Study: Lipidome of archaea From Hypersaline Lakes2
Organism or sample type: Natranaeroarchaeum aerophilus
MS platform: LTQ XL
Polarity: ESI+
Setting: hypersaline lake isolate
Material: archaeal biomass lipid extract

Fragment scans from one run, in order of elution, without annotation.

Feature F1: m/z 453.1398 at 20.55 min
| m/z | rel. int. |
|---|---|
| 97.1026 | 7 |
| 98.9497 | 20 |
| 111.0519 | 12 |
| 125.0854 | 8 |
| 127.0661 | 6 |
| 139.0459 | 4 |
| 141.0025 | 3 |
| 153.0340 | 3 |
| 154.9676 | 11 |
| 167.0385 | 2 |
| 169.1721 | 5 |
| 172.9208 | 75 |
| 183.2004 | 4 |
| 197.0276 | 4 |
| 210.9224 | 3 |
| 355.0687 | 100 |
| 356.0929 | 16 |
| 435.1121 | 5 |

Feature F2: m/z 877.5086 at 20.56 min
| m/z | rel. int. |
|---|---|
| 210.9038 | 32 |
| 337.2280 | 10 |
| 339.0971 | 24 |
| 357.1967 | 25 |
| 373.0628 | 72 |
| 374.2366 | 10 |
| 405.3517 | 11 |
| 407.3907 | 11 |
| 427.2147 | 26 |
| 435.0373 | 9 |
| 453.1528 | 9 |
| 509.1377 | 10 |
| 527.1038 | 70 |
| 528.2557 | 21 |
| 579.1177 | 20 |
| 596.9927 | 15 |
| 723.2832 | 100 |
| 724.3090 | 33 |
| 803.2242 | 54 |
| 804.3544 | 26 |
| 859.3452 | 16 |
| 860.2656 | 9 |

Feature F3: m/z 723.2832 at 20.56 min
| m/z | rel. int. |
|---|---|
| 168.9466 | 5 |
| 196.7696 | 4 |
| 210.8341 | 2 |
| 238.0776 | 2 |
| 281.0216 | 4 |
| 339.0570 | 4 |
| 373.0310 | 100 |
| 374.1459 | 18 |
| 425.1274 | 3 |
| 426.7162 | 3 |
| 427.3929 | 4 |
| 443.1493 | 11 |

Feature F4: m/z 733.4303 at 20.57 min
| m/z | rel. int. |
|---|---|
| 155.1367 | 4 |
| 169.0582 | 3 |
| 173.0002 | 6 |
| 183.0656 | 3 |
| 196.9953 | 4 |
| 301.1980 | 2 |
| 309.1206 | 4 |
| 337.1241 | 3 |
| 339.0403 | 31 |
| 340.1600 | 6 |
| 355.1182 | 9 |
| 357.0372 | 81 |
| 358.1501 | 18 |
| 435.1679 | 11 |
| 453.1355 | 100 |
| 454.0565 | 17 |
| 635.0981 | 6 |
| 636.2658 | 2 |
| 715.0317 | 5 |

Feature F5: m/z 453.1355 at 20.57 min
| m/z | rel. int. |
|---|---|
| 97.1009 | 12 |
| 98.9377 | 22 |
| 111.0599 | 14 |
| 113.0439 | 8 |
| 125.1255 | 7 |
| 126.9905 | 8 |
| 139.0486 | 10 |
| 140.9632 | 4 |
| 152.9811 | 4 |
| 155.0303 | 11 |
| 167.0160 | 3 |
| 168.9485 | 6 |
| 172.8733 | 100 |
| 181.1222 | 3 |
| 183.1407 | 3 |
| 195.1241 | 4 |
| 197.1820 | 3 |
| 224.9885 | 4 |
| 337.3566 | 3 |
| 355.0768 | 90 |
| 356.1301 | 18 |
| 435.2695 | 9 |

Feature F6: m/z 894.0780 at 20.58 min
| m/z | rel. int. |
|---|---|
| 230.1169 | 3 |
| 457.2039 | 14 |
| 509.2977 | 3 |
| 523.2209 | 13 |
| 531.2177 | 3 |
| 593.3749 | 6 |
| 596.5676 | 4 |
| 621.4035 | 3 |
| 739.5895 | 4 |
| 741.4526 | 100 |
| 742.4496 | 3 |
| 795.1298 | 4 |
| 803.4190 | 7 |
| 820.7529 | 4 |
| 821.5104 | 5 |
| 835.2062 | 3 |
| 839.9161 | 3 |
| 857.9146 | 4 |
| 874.2757 | 6 |
| 875.0600 | 7 |
| 877.4764 | 19 |
| 892.3343 | 15 |

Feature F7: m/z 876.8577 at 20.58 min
| m/z | rel. int. |
|---|---|
| 210.8305 | 28 |
| 337.1754 | 9 |
| 339.0960 | 9 |
| 355.1796 | 7 |
| 357.0703 | 33 |
| 373.0773 | 87 |
| 405.2787 | 16 |
| 427.1808 | 34 |
| 435.2182 | 7 |
| 443.0658 | 9 |
| 453.1031 | 15 |
| 509.2679 | 12 |
| 527.1104 | 100 |
| 528.1744 | 19 |
| 579.1544 | 24 |
| 597.2911 | 15 |
| 723.2453 | 96 |
| 724.4052 | 13 |
| 801.4135 | 8 |
| 803.1280 | 67 |
| 804.4443 | 13 |
| 859.1514 | 23 |

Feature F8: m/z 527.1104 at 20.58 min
| m/z | rel. int. |
|---|---|
| 141.1619 | 3 |
| 154.9688 | 27 |
| 172.9922 | 100 |
| 183.1831 | 6 |
| 197.1402 | 4 |
| 246.9101 | 4 |
| 248.2051 | 2 |
| 337.1797 | 3 |
| 355.1355 | 7 |
| 355.9064 | 10 |
| 373.1108 | 14 |
| 435.0091 | 16 |
| 436.0825 | 5 |
| 453.1485 | 48 |
| 454.3087 | 10 |
| 491.1157 | 2 |
| 509.1504 | 18 |

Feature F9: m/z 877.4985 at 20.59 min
| m/z | rel. int. |
|---|---|
| 210.9437 | 28 |
| 337.0817 | 10 |
| 339.3127 | 15 |
| 357.1893 | 29 |
| 373.0961 | 73 |
| 374.1425 | 11 |
| 405.3065 | 19 |
| 427.3016 | 21 |
| 453.0820 | 14 |
| 509.2028 | 11 |
| 527.0754 | 88 |
| 528.1549 | 32 |
| 579.0954 | 17 |
| 597.1425 | 20 |
| 723.2380 | 100 |
| 724.1770 | 33 |
| 801.3231 | 11 |
| 802.6716 | 11 |
| 803.3237 | 47 |
| 804.4320 | 23 |
| 859.3760 | 18 |
| 860.3538 | 11 |

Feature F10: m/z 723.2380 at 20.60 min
| m/z | rel. int. |
|---|---|
| 155.0799 | 4 |
| 183.1310 | 2 |
| 224.8888 | 2 |
| 252.8156 | 2 |
| 355.0443 | 3 |
| 357.2779 | 3 |
| 358.4101 | 2 |
| 367.3058 | 8 |
| 373.0798 | 100 |
| 374.1987 | 18 |
| 427.1541 | 8 |
| 442.5279 | 8 |
| 443.1656 | 16 |
| 705.5552 | 2 |

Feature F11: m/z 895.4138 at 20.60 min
| m/z | rel. int. |
|---|---|
| 457.1752 | 7 |
| 523.0894 | 3 |
| 525.2177 | 7 |
| 741.4349 | 27 |
| 742.3860 | 16 |
| 743.4757 | 100 |
| 804.5601 | 2 |
| 805.3977 | 4 |
| 823.2753 | 6 |
| 877.3577 | 19 |
| 878.1907 | 2 |
| 879.4963 | 12 |
| 893.2410 | 12 |

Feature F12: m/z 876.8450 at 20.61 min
| m/z | rel. int. |
|---|---|
| 210.9388 | 19 |
| 337.2087 | 9 |
| 339.2761 | 9 |
| 357.2109 | 19 |
| 373.1188 | 55 |
| 405.3146 | 17 |
| 406.3427 | 6 |
| 407.3723 | 6 |
| 427.2732 | 17 |
| 435.1737 | 6 |
| 443.1721 | 6 |
| 453.0778 | 13 |
| 509.0994 | 10 |
| 527.0300 | 100 |
| 528.1904 | 25 |
| 579.1844 | 11 |
| 597.1633 | 11 |
| 723.1711 | 64 |
| 724.2682 | 8 |
| 801.2623 | 7 |
| 803.3361 | 44 |
| 859.3209 | 10 |

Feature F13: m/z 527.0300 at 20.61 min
| m/z | rel. int. |
|---|---|
| 113.0257 | 3 |
| 154.9616 | 16 |
| 172.9033 | 100 |
| 211.1857 | 7 |
| 228.8584 | 3 |
| 246.9897 | 14 |
| 354.6597 | 5 |
| 355.3665 | 20 |
| 373.0232 | 39 |
| 374.0730 | 4 |
| 435.1281 | 20 |
| 436.2018 | 6 |
| 453.1992 | 52 |
| 454.0687 | 7 |
| 455.1801 | 3 |
| 509.1113 | 8 |
| 509.9352 | 4 |

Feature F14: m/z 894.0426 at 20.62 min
| m/z | rel. int. |
|---|---|
| 457.1464 | 7 |
| 523.1661 | 6 |
| 739.4675 | 5 |
| 741.3958 | 100 |
| 803.3398 | 7 |
| 821.4420 | 6 |
| 875.3494 | 11 |
| 876.4008 | 5 |
| 877.4348 | 13 |
| 891.3760 | 2 |
| 892.5119 | 8 |

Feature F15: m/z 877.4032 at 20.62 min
| m/z | rel. int. |
|---|---|
| 210.9704 | 26 |
| 339.1367 | 17 |
| 355.0064 | 9 |
| 357.1345 | 23 |
| 373.1019 | 65 |
| 374.2090 | 14 |
| 405.3134 | 23 |
| 407.1928 | 11 |
| 427.2123 | 26 |
| 453.0945 | 14 |
| 509.1698 | 11 |
| 527.1465 | 100 |
| 528.1748 | 25 |
| 579.0078 | 10 |
| 597.1871 | 11 |
| 722.6930 | 14 |
| 723.2942 | 71 |
| 724.1861 | 31 |
| 803.2988 | 49 |
| 804.3431 | 24 |
| 859.2523 | 15 |
| 860.4716 | 8 |

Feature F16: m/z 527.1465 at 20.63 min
| m/z | rel. int. |
|---|---|
| 149.1339 | 2 |
| 153.1637 | 4 |
| 155.0700 | 13 |
| 155.9384 | 6 |
| 168.9044 | 3 |
| 172.9301 | 100 |
| 225.0277 | 3 |
| 229.0338 | 8 |
| 246.9730 | 5 |
| 248.0785 | 2 |
| 355.2601 | 23 |
| 356.0904 | 5 |
| 373.1505 | 21 |
| 374.1378 | 5 |
| 435.0980 | 19 |
| 436.2165 | 3 |
| 437.2495 | 2 |
| 453.1718 | 39 |
| 454.1043 | 12 |
| 491.1309 | 3 |
| 509.0883 | 17 |

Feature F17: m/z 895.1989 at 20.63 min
| m/z | rel. int. |
|---|---|
| 457.1400 | 14 |
| 523.1469 | 10 |
| 524.2707 | 5 |
| 525.2706 | 13 |
| 531.1802 | 3 |
| 739.5231 | 8 |
| 740.4229 | 10 |
| 741.4828 | 100 |
| 742.4306 | 66 |
| 743.5290 | 94 |
| 803.4753 | 13 |
| 804.4290 | 10 |
| 805.3544 | 5 |
| 821.4528 | 5 |
| 822.5024 | 4 |
| 823.4216 | 4 |
| 875.2405 | 5 |
| 876.5627 | 8 |
| 877.4166 | 45 |
| 878.5845 | 12 |
| 879.5380 | 14 |
| 893.3076 | 76 |

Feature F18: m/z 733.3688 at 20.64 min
| m/z | rel. int. |
|---|---|
| 155.0686 | 4 |
| 169.1057 | 3 |
| 172.9977 | 5 |
| 183.0129 | 4 |
| 196.8953 | 4 |
| 211.0710 | 3 |
| 225.0882 | 3 |
| 300.9785 | 2 |
| 309.0108 | 8 |
| 337.1402 | 4 |
| 339.1040 | 38 |
| 340.1971 | 6 |
| 355.0068 | 9 |
| 357.1094 | 86 |
| 358.0796 | 16 |
| 435.0796 | 10 |
| 453.0436 | 100 |
| 454.1052 | 20 |
| 635.1212 | 7 |
| 636.1756 | 3 |
| 715.1992 | 7 |
| 716.1790 | 4 |

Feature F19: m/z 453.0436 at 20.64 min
| m/z | rel. int. |
|---|---|
| 95.0686 | 3 |
| 97.0937 | 9 |
| 98.9962 | 31 |
| 111.1192 | 13 |
| 113.1049 | 4 |
| 125.1017 | 9 |
| 127.0334 | 8 |
| 139.0608 | 3 |
| 141.0081 | 11 |
| 153.0250 | 8 |
| 154.9925 | 12 |
| 167.0494 | 3 |
| 168.8674 | 4 |
| 173.0164 | 100 |
| 181.1134 | 3 |
| 183.2348 | 3 |
| 197.0242 | 5 |
| 210.9954 | 6 |
| 337.0721 | 3 |
| 355.0208 | 77 |
| 356.1670 | 22 |
| 436.3159 | 5 |

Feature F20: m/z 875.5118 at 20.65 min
| m/z | rel. int. |
|---|---|
| 210.9812 | 7 |
| 337.3025 | 4 |
| 373.0892 | 26 |
| 374.1125 | 5 |
| 387.2265 | 7 |
| 403.2922 | 16 |
| 404.4470 | 6 |
| 405.2569 | 18 |
| 406.2953 | 5 |
| 435.1267 | 4 |
| 453.1198 | 11 |
| 509.1876 | 6 |
| 527.1392 | 100 |
| 528.0972 | 26 |
| 577.2321 | 4 |
| 701.3262 | 9 |
| 702.3318 | 5 |
| 791.3049 | 5 |
| 799.2408 | 4 |
| 801.3354 | 7 |
| 802.3881 | 4 |
| 857.2675 | 4 |

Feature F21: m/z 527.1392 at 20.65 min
| m/z | rel. int. |
|---|---|
| 111.0572 | 2 |
| 125.0121 | 3 |
| 155.0058 | 24 |
| 168.7899 | 2 |
| 172.8417 | 100 |
| 182.8674 | 3 |
| 211.0706 | 4 |
| 228.8879 | 2 |
| 247.0121 | 9 |
| 355.1565 | 20 |
| 356.1587 | 3 |
| 373.0307 | 17 |
| 435.1309 | 13 |
| 436.3126 | 4 |
| 453.1017 | 41 |
| 454.1256 | 13 |
| 491.3604 | 6 |
| 509.1112 | 11 |

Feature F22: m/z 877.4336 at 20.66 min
| m/z | rel. int. |
|---|---|
| 210.8426 | 22 |
| 337.3010 | 8 |
| 339.1959 | 8 |
| 357.0836 | 21 |
| 373.0214 | 55 |
| 374.1857 | 11 |
| 405.3197 | 23 |
| 406.3373 | 7 |
| 427.2205 | 12 |
| 443.1429 | 9 |
| 453.1776 | 16 |
| 509.0981 | 11 |
| 527.1014 | 100 |
| 528.1063 | 33 |
| 597.1230 | 13 |
| 723.1826 | 57 |
| 724.3758 | 25 |
| 801.2942 | 12 |
| 802.5590 | 8 |
| 803.2454 | 33 |
| 804.3292 | 16 |
| 859.3167 | 9 |

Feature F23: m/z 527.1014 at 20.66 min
| m/z | rel. int. |
|---|---|
| 139.0852 | 3 |
| 141.0779 | 2 |
| 154.9894 | 25 |
| 172.9731 | 100 |
| 174.9409 | 3 |
| 211.1666 | 2 |
| 228.9836 | 2 |
| 247.0008 | 7 |
| 355.1646 | 13 |
| 356.3111 | 5 |
| 357.2707 | 4 |
| 373.0305 | 31 |
| 373.6580 | 4 |
| 374.2915 | 5 |
| 435.2245 | 31 |
| 436.0558 | 8 |
| 453.1212 | 34 |
| 454.2466 | 3 |
| 509.3119 | 11 |

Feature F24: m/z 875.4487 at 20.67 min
| m/z | rel. int. |
|---|---|
| 210.9521 | 7 |
| 247.0926 | 4 |
| 373.0631 | 22 |
| 374.1550 | 5 |
| 387.3398 | 5 |
| 403.1830 | 18 |
| 404.2277 | 5 |
| 405.2952 | 17 |
| 406.2637 | 5 |
| 435.1071 | 3 |
| 453.1151 | 11 |
| 509.1501 | 5 |
| 527.1525 | 100 |
| 528.1611 | 23 |
| 595.1749 | 4 |
| 701.5250 | 12 |
| 702.5002 | 5 |
| 703.4291 | 4 |
| 721.2218 | 4 |
| 791.3686 | 5 |
| 799.3281 | 6 |
| 801.2798 | 6 |

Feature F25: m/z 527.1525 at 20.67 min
| m/z | rel. int. |
|---|---|
| 127.0370 | 2 |
| 141.0256 | 3 |
| 154.9796 | 18 |
| 172.8479 | 100 |
| 173.9666 | 7 |
| 197.2533 | 3 |
| 211.0058 | 3 |
| 228.9883 | 2 |
| 246.9532 | 8 |
| 355.1459 | 21 |
| 356.0775 | 4 |
| 373.1580 | 23 |
| 374.0366 | 2 |
| 435.1479 | 19 |
| 436.2950 | 6 |
| 453.2109 | 54 |
| 454.2046 | 6 |
| 491.0865 | 4 |
| 509.0964 | 5 |
| 510.1852 | 4 |

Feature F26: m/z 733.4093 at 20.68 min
| m/z | rel. int. |
|---|---|
| 154.9619 | 3 |
| 169.0336 | 3 |
| 173.0254 | 5 |
| 182.8806 | 4 |
| 196.9096 | 5 |
| 211.1325 | 2 |
| 301.2430 | 3 |
| 308.9812 | 7 |
| 337.2548 | 3 |
| 339.0969 | 37 |
| 340.1002 | 7 |
| 355.0233 | 12 |
| 357.0686 | 93 |
| 358.1652 | 18 |
| 435.1306 | 12 |
| 436.2466 | 2 |
| 453.0156 | 100 |
| 454.1179 | 22 |
| 635.1960 | 8 |
| 715.1451 | 10 |
| 716.2184 | 3 |

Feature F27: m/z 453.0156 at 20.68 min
| m/z | rel. int. |
|---|---|
| 97.1167 | 7 |
| 99.0315 | 24 |
| 127.0349 | 6 |
| 139.1325 | 7 |
| 140.1403 | 3 |
| 153.1693 | 4 |
| 155.0557 | 9 |
| 167.0934 | 3 |
| 172.9194 | 90 |
| 183.0881 | 6 |
| 197.0515 | 3 |
| 281.2305 | 4 |
| 284.0828 | 2 |
| 299.0570 | 2 |
| 355.0393 | 100 |
| 356.1261 | 16 |
| 435.1995 | 6 |

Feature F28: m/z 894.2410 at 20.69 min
| m/z | rel. int. |
|---|---|
| 457.2182 | 11 |
| 458.2564 | 4 |
| 521.1844 | 2 |
| 523.2360 | 8 |
| 739.5315 | 41 |
| 740.6297 | 38 |
| 741.4277 | 100 |
| 742.4623 | 22 |
| 801.4080 | 3 |
| 802.4554 | 2 |
| 803.4371 | 6 |
| 804.4356 | 3 |
| 821.4235 | 6 |
| 875.2676 | 8 |
| 876.4234 | 9 |
| 877.3884 | 13 |
| 878.4193 | 4 |

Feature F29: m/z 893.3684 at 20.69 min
| m/z | rel. int. |
|---|---|
| 457.1705 | 19 |
| 458.1632 | 2 |
| 521.2120 | 7 |
| 522.1492 | 2 |
| 523.2325 | 7 |
| 739.4348 | 100 |
| 740.4885 | 49 |
| 741.4104 | 70 |
| 801.4181 | 10 |
| 802.4802 | 5 |
| 803.3880 | 4 |
| 819.5320 | 5 |
| 821.2571 | 4 |
| 875.3442 | 12 |
| 876.3878 | 7 |
| 877.4766 | 14 |

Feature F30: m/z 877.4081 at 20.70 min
| m/z | rel. int. |
|---|---|
| 210.9926 | 16 |
| 339.1977 | 8 |
| 357.2913 | 11 |
| 373.0244 | 45 |
| 374.0864 | 12 |
| 405.2509 | 26 |
| 406.2747 | 8 |
| 427.2115 | 8 |
| 453.1092 | 13 |
| 509.1458 | 7 |
| 527.0635 | 100 |
| 528.1243 | 39 |
| 529.2748 | 9 |
| 579.1542 | 7 |
| 597.1278 | 7 |
| 703.3370 | 7 |
| 723.2457 | 34 |
| 724.2768 | 12 |
| 801.1518 | 11 |
| 803.2698 | 22 |
| 804.2366 | 13 |
| 859.3723 | 7 |

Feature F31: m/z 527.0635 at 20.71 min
| m/z | rel. int. |
|---|---|
| 125.1316 | 3 |
| 154.8881 | 27 |
| 172.9962 | 100 |
| 174.0406 | 4 |
| 197.0688 | 3 |
| 210.9794 | 2 |
| 246.9052 | 6 |
| 355.0226 | 18 |
| 356.1519 | 3 |
| 356.9901 | 3 |
| 373.0752 | 25 |
| 435.0361 | 23 |
| 435.8602 | 5 |
| 453.1038 | 35 |
| 454.1494 | 6 |
| 491.2525 | 3 |
| 509.2513 | 6 |
| 509.9999 | 4 |

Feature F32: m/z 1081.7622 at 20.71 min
| m/z | rel. int. |
|---|---|
| 337.3004 | 18 |
| 497.3799 | 9 |
| 570.2384 | 8 |
| 624.9371 | 13 |
| 696.2339 | 10 |
| 826.4851 | 24 |
| 875.6307 | 9 |
| 897.2211 | 9 |
| 902.4496 | 11 |
| 903.1966 | 18 |
| 949.8100 | 10 |
| 961.0993 | 10 |
| 1018.1980 | 10 |
| 1019.3848 | 9 |
| 1044.6794 | 23 |
| 1046.0713 | 11 |
| 1053.7815 | 13 |
| 1061.3156 | 66 |
| 1062.4661 | 100 |
| 1063.3562 | 57 |
| 1070.1847 | 8 |
| 1079.5826 | 23 |

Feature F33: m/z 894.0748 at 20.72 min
| m/z | rel. int. |
|---|---|
| 457.0791 | 13 |
| 521.1889 | 4 |
| 522.2374 | 3 |
| 523.1757 | 6 |
| 739.3591 | 62 |
| 740.3897 | 54 |
| 741.5115 | 100 |
| 801.4089 | 6 |
| 802.4850 | 5 |
| 803.4518 | 8 |
| 819.4288 | 3 |
| 820.5560 | 3 |
| 821.4337 | 4 |
| 875.3619 | 14 |
| 876.2649 | 8 |
| 877.3830 | 13 |

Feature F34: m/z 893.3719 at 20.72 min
| m/z | rel. int. |
|---|---|
| 457.0690 | 9 |
| 521.2074 | 7 |
| 522.1547 | 2 |
| 523.2597 | 3 |
| 739.3688 | 100 |
| 740.5735 | 44 |
| 741.5142 | 35 |
| 801.3774 | 7 |
| 802.4037 | 3 |
| 803.4246 | 2 |
| 819.3782 | 4 |
| 875.3589 | 12 |
| 876.3484 | 6 |
| 877.5013 | 4 |
| 891.8694 | 2 |

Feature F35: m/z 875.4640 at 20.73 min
| m/z | rel. int. |
|---|---|
| 210.9560 | 7 |
| 347.3062 | 4 |
| 355.0431 | 4 |
| 373.0663 | 25 |
| 374.0975 | 7 |
| 387.2276 | 4 |
| 403.2517 | 25 |
| 404.1631 | 8 |
| 405.2285 | 17 |
| 435.1931 | 4 |
| 453.0551 | 10 |
| 509.0862 | 5 |
| 527.0456 | 100 |
| 528.1334 | 34 |
| 529.2741 | 8 |
| 701.4321 | 15 |
| 702.4189 | 7 |
| 791.2122 | 7 |
| 792.2149 | 4 |
| 799.2596 | 11 |
| 800.5375 | 5 |
| 801.3093 | 4 |

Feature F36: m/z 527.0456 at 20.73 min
| m/z | rel. int. |
|---|---|
| 125.1011 | 3 |
| 154.9699 | 29 |
| 168.9814 | 2 |
| 172.9437 | 100 |
| 174.0356 | 5 |
| 225.0473 | 3 |
| 228.8976 | 7 |
| 247.0340 | 8 |
| 337.1343 | 2 |
| 355.0202 | 10 |
| 356.2335 | 4 |
| 372.9667 | 27 |
| 374.0631 | 2 |
| 435.0671 | 19 |
| 435.9435 | 6 |
| 453.0874 | 28 |
| 454.1085 | 11 |
| 491.1326 | 6 |
| 509.0840 | 10 |
| 510.1242 | 2 |

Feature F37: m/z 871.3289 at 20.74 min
| m/z | rel. int. |
|---|---|
| 210.8732 | 3 |
| 233.2128 | 3 |
| 247.1554 | 6 |
| 343.2115 | 11 |
| 345.1979 | 12 |
| 372.9882 | 13 |
| 401.1725 | 22 |
| 402.1688 | 7 |
| 453.0196 | 7 |
| 527.0820 | 100 |
| 528.1205 | 14 |
| 573.1317 | 3 |
| 651.1284 | 4 |
| 665.1829 | 4 |
| 699.3787 | 31 |
| 700.4425 | 14 |
| 717.2786 | 8 |
| 721.2138 | 3 |
| 759.2623 | 4 |
| 797.2914 | 8 |
| 798.2785 | 5 |
| 853.3148 | 4 |

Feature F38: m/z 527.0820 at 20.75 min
| m/z | rel. int. |
|---|---|
| 141.0129 | 4 |
| 155.0438 | 30 |
| 168.9870 | 3 |
| 172.9591 | 100 |
| 182.9636 | 4 |
| 211.0316 | 5 |
| 224.8127 | 2 |
| 228.9702 | 4 |
| 247.0564 | 8 |
| 355.0370 | 29 |
| 373.0604 | 30 |
| 373.7892 | 3 |
| 435.0594 | 20 |
| 436.1521 | 3 |
| 453.0303 | 50 |
| 454.0810 | 7 |
| 491.2899 | 3 |
| 509.0326 | 13 |

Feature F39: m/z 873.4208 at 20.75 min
| m/z | rel. int. |
|---|---|
| 211.0184 | 5 |
| 247.1428 | 5 |
| 343.1639 | 7 |
| 345.2425 | 10 |
| 373.1484 | 19 |
| 374.1624 | 4 |
| 401.3061 | 18 |
| 402.2529 | 5 |
| 403.2600 | 14 |
| 453.2050 | 8 |
| 527.1577 | 100 |
| 528.1213 | 28 |
| 529.2249 | 4 |
| 651.1855 | 4 |
| 665.1722 | 4 |
| 699.4619 | 22 |
| 700.5086 | 11 |
| 701.3541 | 8 |
| 717.3698 | 6 |
| 721.2911 | 4 |
| 797.2348 | 7 |
| 799.3376 | 4 |

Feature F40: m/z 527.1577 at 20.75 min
| m/z | rel. int. |
|---|---|
| 113.1397 | 4 |
| 127.1629 | 4 |
| 141.1216 | 4 |
| 154.9285 | 33 |
| 172.9374 | 100 |
| 173.9761 | 3 |
| 182.9713 | 5 |
| 210.8839 | 3 |
| 228.9420 | 3 |
| 246.9678 | 14 |
| 338.1759 | 3 |
| 354.9486 | 22 |
| 356.0460 | 6 |
| 373.0284 | 26 |
| 374.1514 | 8 |
| 435.1237 | 25 |
| 436.0803 | 5 |
| 453.0129 | 60 |
| 454.1505 | 15 |
| 491.2971 | 2 |
| 509.0594 | 6 |
| 510.1634 | 4 |

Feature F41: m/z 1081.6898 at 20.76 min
| m/z | rel. int. |
|---|---|
| 247.0698 | 40 |
| 258.2330 | 27 |
| 350.2916 | 21 |
| 416.0402 | 18 |
| 519.0485 | 16 |
| 520.6769 | 22 |
| 537.9938 | 16 |
| 677.1292 | 16 |
| 678.3686 | 15 |
| 872.1935 | 34 |
| 879.7175 | 18 |
| 890.4416 | 14 |
| 977.6265 | 19 |
| 1021.0042 | 17 |
| 1022.5235 | 19 |
| 1028.3666 | 21 |
| 1045.3698 | 23 |
| 1061.2153 | 100 |
| 1062.4265 | 48 |
| 1063.0802 | 38 |
| 1064.4780 | 55 |
| 1079.1780 | 45 |

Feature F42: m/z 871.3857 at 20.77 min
| m/z | rel. int. |
|---|---|
| 210.9493 | 4 |
| 219.1756 | 3 |
| 247.0082 | 4 |
| 343.2367 | 11 |
| 345.1729 | 11 |
| 372.9810 | 13 |
| 401.1519 | 21 |
| 402.2585 | 5 |
| 453.0519 | 7 |
| 527.0478 | 100 |
| 528.1032 | 17 |
| 573.0944 | 3 |
| 651.1144 | 4 |
| 665.1705 | 5 |
| 699.4504 | 30 |
| 700.4732 | 14 |
| 717.3220 | 6 |
| 718.3635 | 3 |
| 721.2385 | 4 |
| 759.2504 | 3 |
| 797.3683 | 11 |
| 798.3790 | 4 |

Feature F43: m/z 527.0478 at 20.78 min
| m/z | rel. int. |
|---|---|
| 113.0433 | 2 |
| 127.0227 | 4 |
| 154.9621 | 27 |
| 172.9067 | 100 |
| 210.9956 | 2 |
| 229.1207 | 3 |
| 246.9489 | 10 |
| 355.1272 | 20 |
| 372.9888 | 27 |
| 435.1054 | 25 |
| 436.1862 | 7 |
| 453.0302 | 60 |
| 454.0756 | 9 |
| 491.2116 | 4 |
| 509.0167 | 15 |

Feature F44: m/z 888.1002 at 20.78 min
| m/z | rel. int. |
|---|---|
| 418.9845 | 8 |
| 436.1406 | 9 |
| 493.0478 | 57 |
| 494.0938 | 12 |
| 541.2097 | 14 |
| 697.8435 | 9 |
| 703.0047 | 12 |
| 713.0684 | 12 |
| 733.3497 | 23 |
| 736.6644 | 25 |
| 738.0665 | 16 |
| 777.0187 | 52 |
| 777.9439 | 13 |
| 810.5908 | 17 |
| 853.2415 | 9 |
| 868.2347 | 21 |
| 869.1501 | 18 |
| 870.4729 | 22 |
| 871.4052 | 100 |
| 872.2392 | 11 |
| 885.4556 | 16 |
| 886.1104 | 34 |

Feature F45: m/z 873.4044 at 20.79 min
| m/z | rel. int. |
|---|---|
| 210.9454 | 4 |
| 343.1609 | 10 |
| 345.1893 | 12 |
| 373.0614 | 17 |
| 401.3123 | 22 |
| 402.2592 | 7 |
| 403.2559 | 8 |
| 453.1951 | 7 |
| 509.2049 | 3 |
| 527.1998 | 100 |
| 528.1631 | 25 |
| 529.1204 | 4 |
| 651.1085 | 4 |
| 665.2357 | 3 |
| 699.3638 | 24 |
| 700.4062 | 11 |
| 701.3956 | 6 |
| 717.3719 | 5 |
| 718.3810 | 4 |
| 721.2753 | 5 |
| 797.1620 | 7 |
| 798.3434 | 4 |

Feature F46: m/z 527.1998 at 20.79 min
| m/z | rel. int. |
|---|---|
| 125.1429 | 2 |
| 126.9706 | 2 |
| 154.9063 | 24 |
| 172.8770 | 100 |
| 173.9054 | 3 |
| 183.1059 | 2 |
| 229.0711 | 4 |
| 246.9454 | 8 |
| 355.1348 | 31 |
| 356.3687 | 3 |
| 373.0884 | 27 |
| 374.0572 | 2 |
| 435.1718 | 21 |
| 436.1555 | 3 |
| 453.0981 | 46 |
| 454.1801 | 12 |
| 491.1384 | 2 |
| 509.0634 | 11 |
| 510.2908 | 3 |

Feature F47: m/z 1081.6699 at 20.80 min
| m/z | rel. int. |
|---|---|
| 246.9923 | 100 |
| 383.2849 | 13 |
| 384.0347 | 14 |
| 404.7361 | 10 |
| 519.0012 | 15 |
| 519.8362 | 14 |
| 527.3643 | 11 |
| 785.2601 | 9 |
| 808.6176 | 8 |
| 850.9003 | 25 |
| 871.2914 | 19 |
| 872.6030 | 17 |
| 924.3932 | 11 |
| 933.8681 | 13 |
| 1003.3062 | 10 |
| 1019.2729 | 13 |
| 1021.6653 | 10 |
| 1034.5681 | 13 |
| 1046.1274 | 16 |
| 1061.4291 | 36 |
| 1063.0012 | 35 |
| 1063.6147 | 25 |

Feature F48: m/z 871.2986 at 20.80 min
| m/z | rel. int. |
|---|---|
| 211.0122 | 4 |
| 247.1258 | 4 |
| 343.2264 | 13 |
| 345.1942 | 12 |
| 373.0967 | 12 |
| 374.1577 | 3 |
| 401.2729 | 23 |
| 402.2463 | 5 |
| 453.1341 | 8 |
| 527.1493 | 100 |
| 528.1139 | 13 |
| 591.1363 | 3 |
| 651.1734 | 4 |
| 665.2659 | 5 |
| 699.4520 | 32 |
| 700.4185 | 14 |
| 717.4106 | 7 |
| 718.4011 | 4 |
| 721.0988 | 6 |
| 759.2338 | 4 |
| 797.2754 | 7 |
| 853.3102 | 4 |

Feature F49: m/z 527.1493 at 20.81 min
| m/z | rel. int. |
|---|---|
| 127.0793 | 3 |
| 154.9843 | 29 |
| 173.0482 | 100 |
| 183.1040 | 2 |
| 197.1505 | 4 |
| 211.0047 | 3 |
| 229.0218 | 3 |
| 246.9629 | 10 |
| 355.1088 | 26 |
| 356.2568 | 3 |
| 373.0388 | 31 |
| 374.3748 | 3 |
| 435.0882 | 26 |
| 436.2907 | 3 |
| 453.0476 | 55 |
| 454.2440 | 7 |
| 491.2059 | 4 |
| 509.1124 | 17 |

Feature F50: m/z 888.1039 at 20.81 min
| m/z | rel. int. |
|---|---|
| 320.2343 | 5 |
| 457.7329 | 8 |
| 474.7230 | 9 |
| 493.2087 | 9 |
| 494.2831 | 8 |
| 495.3630 | 8 |
| 529.2785 | 9 |
| 626.1996 | 7 |
| 733.5980 | 10 |
| 777.1447 | 11 |
| 778.1323 | 8 |
| 779.2336 | 7 |
| 795.1246 | 7 |
| 798.4012 | 11 |
| 807.3178 | 9 |
| 826.6763 | 17 |
| 844.2214 | 6 |
| 845.2800 | 6 |
| 869.4539 | 7 |
| 870.2654 | 10 |
| 871.2632 | 100 |
| 872.0113 | 6 |

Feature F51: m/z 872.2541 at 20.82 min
| m/z | rel. int. |
|---|---|
| 219.0976 | 4 |
| 343.3641 | 7 |
| 344.2145 | 4 |
| 345.2421 | 14 |
| 346.2609 | 7 |
| 373.0384 | 15 |
| 374.2396 | 6 |
| 401.2382 | 19 |
| 402.3470 | 10 |
| 435.2186 | 6 |
| 453.1172 | 8 |
| 527.1288 | 100 |
| 528.2443 | 41 |
| 651.1868 | 6 |
| 666.3386 | 5 |
| 699.3937 | 20 |
| 700.3666 | 24 |
| 717.3370 | 4 |
| 718.3340 | 5 |
| 721.2989 | 5 |
| 798.1125 | 10 |
| 854.0870 | 5 |

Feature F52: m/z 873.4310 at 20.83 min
| m/z | rel. int. |
|---|---|
| 210.8472 | 4 |
| 247.0740 | 4 |
| 343.2513 | 10 |
| 345.1294 | 11 |
| 373.0496 | 16 |
| 374.1267 | 4 |
| 401.2600 | 22 |
| 402.2653 | 6 |
| 403.2339 | 6 |
| 453.0575 | 8 |
| 527.1153 | 100 |
| 528.0917 | 28 |
| 529.2065 | 5 |
| 591.1641 | 3 |
| 665.1929 | 4 |
| 699.4406 | 24 |
| 700.3664 | 12 |
| 701.3541 | 5 |
| 717.4643 | 6 |
| 721.1627 | 4 |
| 797.3198 | 9 |
| 798.3022 | 4 |

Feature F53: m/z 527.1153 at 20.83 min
| m/z | rel. int. |
|---|---|
| 125.1644 | 4 |
| 155.0061 | 21 |
| 168.9663 | 3 |
| 172.8549 | 100 |
| 173.9872 | 2 |
| 228.8282 | 3 |
| 246.8967 | 9 |
| 355.0681 | 20 |
| 356.0318 | 6 |
| 373.0998 | 21 |
| 374.0146 | 5 |
| 435.1581 | 15 |
| 436.1460 | 4 |
| 453.1087 | 34 |
| 454.1541 | 7 |
| 491.2598 | 4 |
| 509.0821 | 8 |
| 510.2339 | 3 |

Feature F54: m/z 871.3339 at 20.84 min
| m/z | rel. int. |
|---|---|
| 210.9363 | 3 |
| 247.1812 | 4 |
| 343.1786 | 9 |
| 345.2568 | 11 |
| 373.0538 | 14 |
| 401.1830 | 20 |
| 402.2458 | 7 |
| 453.1660 | 7 |
| 509.1273 | 3 |
| 527.0549 | 100 |
| 528.2369 | 14 |
| 651.1819 | 4 |
| 665.2573 | 4 |
| 699.3807 | 27 |
| 700.4426 | 14 |
| 717.2911 | 6 |
| 718.4144 | 3 |
| 721.2461 | 4 |
| 759.1828 | 3 |
| 797.2457 | 9 |
| 798.2851 | 4 |
| 853.1453 | 3 |

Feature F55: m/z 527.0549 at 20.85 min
| m/z | rel. int. |
|---|---|
| 127.0556 | 3 |
| 154.9135 | 25 |
| 172.9507 | 100 |
| 196.9933 | 2 |
| 229.0101 | 5 |
| 247.0013 | 6 |
| 355.0281 | 20 |
| 373.1477 | 23 |
| 374.1410 | 3 |
| 435.0121 | 23 |
| 436.1771 | 3 |
| 453.0847 | 60 |
| 454.2064 | 6 |
| 491.2260 | 5 |
| 509.0382 | 11 |

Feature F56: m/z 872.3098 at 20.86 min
| m/z | rel. int. |
|---|---|
| 210.9629 | 9 |
| 247.1637 | 5 |
| 343.1671 | 10 |
| 345.2244 | 14 |
| 373.0052 | 18 |
| 374.1686 | 7 |
| 401.2327 | 14 |
| 402.3130 | 8 |
| 453.0691 | 6 |
| 454.0602 | 9 |
| 510.1359 | 5 |
| 527.0749 | 100 |
| 528.2695 | 69 |
| 651.2969 | 7 |
| 666.1972 | 7 |
| 699.2891 | 17 |
| 700.3813 | 40 |
| 717.3934 | 6 |
| 718.5966 | 5 |
| 722.3688 | 8 |
| 797.2440 | 7 |
| 798.1019 | 7 |

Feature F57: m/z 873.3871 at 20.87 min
| m/z | rel. int. |
|---|---|
| 210.9763 | 4 |
| 246.9924 | 3 |
| 343.1746 | 10 |
| 345.2330 | 12 |
| 373.0201 | 18 |
| 374.0770 | 4 |
| 401.1872 | 22 |
| 402.1997 | 6 |
| 403.2856 | 4 |
| 453.0806 | 7 |
| 527.1169 | 100 |
| 528.0978 | 30 |
| 529.1681 | 4 |
| 651.1185 | 4 |
| 665.1275 | 4 |
| 699.5012 | 28 |
| 700.4283 | 11 |
| 701.3750 | 4 |
| 717.3997 | 8 |
| 721.2562 | 4 |
| 797.3488 | 9 |
| 798.3084 | 4 |

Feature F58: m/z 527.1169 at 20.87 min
| m/z | rel. int. |
|---|---|
| 140.9529 | 2 |
| 154.9476 | 26 |
| 169.1713 | 3 |
| 172.9238 | 100 |
| 173.9832 | 5 |
| 183.0761 | 4 |
| 210.7860 | 3 |
| 228.9663 | 3 |
| 247.0334 | 8 |
| 355.0562 | 21 |
| 356.1995 | 5 |
| 373.2016 | 21 |
| 374.2809 | 9 |
| 435.0619 | 21 |
| 436.0287 | 3 |
| 453.0447 | 48 |
| 454.1208 | 12 |
| 491.0074 | 4 |
| 509.1171 | 10 |
| 510.1334 | 3 |

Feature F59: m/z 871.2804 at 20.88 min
| m/z | rel. int. |
|---|---|
| 247.0847 | 5 |
| 343.2653 | 11 |
| 345.1446 | 11 |
| 373.0758 | 11 |
| 401.2039 | 23 |
| 402.2859 | 6 |
| 435.1546 | 3 |
| 453.1240 | 7 |
| 509.0361 | 3 |
| 527.1097 | 100 |
| 528.2076 | 16 |
| 651.2457 | 4 |
| 665.2596 | 5 |
| 699.4059 | 28 |
| 700.4553 | 16 |
| 717.4471 | 7 |
| 718.4981 | 3 |
| 721.1884 | 5 |
| 759.1099 | 3 |
| 797.3160 | 10 |
| 798.3334 | 4 |
| 853.3229 | 3 |

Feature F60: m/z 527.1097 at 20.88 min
| m/z | rel. int. |
|---|---|
| 127.1551 | 3 |
| 154.9514 | 23 |
| 173.0241 | 100 |
| 229.0177 | 5 |
| 247.0562 | 11 |
| 355.1511 | 27 |
| 356.1234 | 2 |
| 373.1150 | 31 |
| 374.1822 | 4 |
| 435.1848 | 25 |
| 436.2638 | 3 |
| 453.1028 | 42 |
| 454.1559 | 9 |
| 491.1386 | 4 |
| 509.0312 | 11 |

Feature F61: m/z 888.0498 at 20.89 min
| m/z | rel. int. |
|---|---|
| 269.1125 | 6 |
| 271.1695 | 7 |
| 358.1852 | 6 |
| 386.2499 | 12 |
| 494.4667 | 14 |
| 601.2479 | 15 |
| 608.2523 | 6 |
| 685.3369 | 30 |
| 703.1609 | 14 |
| 731.3861 | 6 |
| 736.5579 | 12 |
| 759.9626 | 6 |
| 777.2301 | 35 |
| 778.2288 | 22 |
| 827.8455 | 6 |
| 851.3159 | 9 |
| 852.6387 | 14 |
| 869.3837 | 21 |
| 870.4819 | 24 |
| 871.2000 | 100 |
| 872.4656 | 13 |
| 886.0938 | 18 |

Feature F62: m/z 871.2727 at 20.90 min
| m/z | rel. int. |
|---|---|
| 211.0040 | 7 |
| 219.0500 | 3 |
| 233.2499 | 3 |
| 247.1440 | 5 |
| 273.1204 | 3 |
| 343.1095 | 15 |
| 345.2819 | 15 |
| 373.0495 | 12 |
| 401.3524 | 29 |
| 453.1494 | 8 |
| 509.0804 | 4 |
| 527.1170 | 100 |
| 573.2025 | 5 |
| 591.1179 | 5 |
| 651.2632 | 6 |
| 665.1503 | 8 |
| 699.4755 | 47 |
| 700.4834 | 5 |
| 717.4105 | 8 |
| 745.4150 | 3 |
| 797.3430 | 9 |
| 853.0911 | 4 |

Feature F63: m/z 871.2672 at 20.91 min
| m/z | rel. int. |
|---|---|
| 219.0605 | 4 |
| 246.9861 | 5 |
| 343.1973 | 11 |
| 344.3477 | 5 |
| 345.1467 | 9 |
| 373.0912 | 11 |
| 401.2187 | 17 |
| 402.1231 | 6 |
| 453.0255 | 7 |
| 527.1517 | 100 |
| 528.0844 | 19 |
| 651.2870 | 4 |
| 665.1450 | 4 |
| 699.3957 | 27 |
| 700.3810 | 17 |
| 717.3932 | 9 |
| 719.4431 | 4 |
| 721.2722 | 6 |
| 759.2458 | 5 |
| 774.9675 | 3 |
| 797.3425 | 13 |
| 798.4140 | 5 |
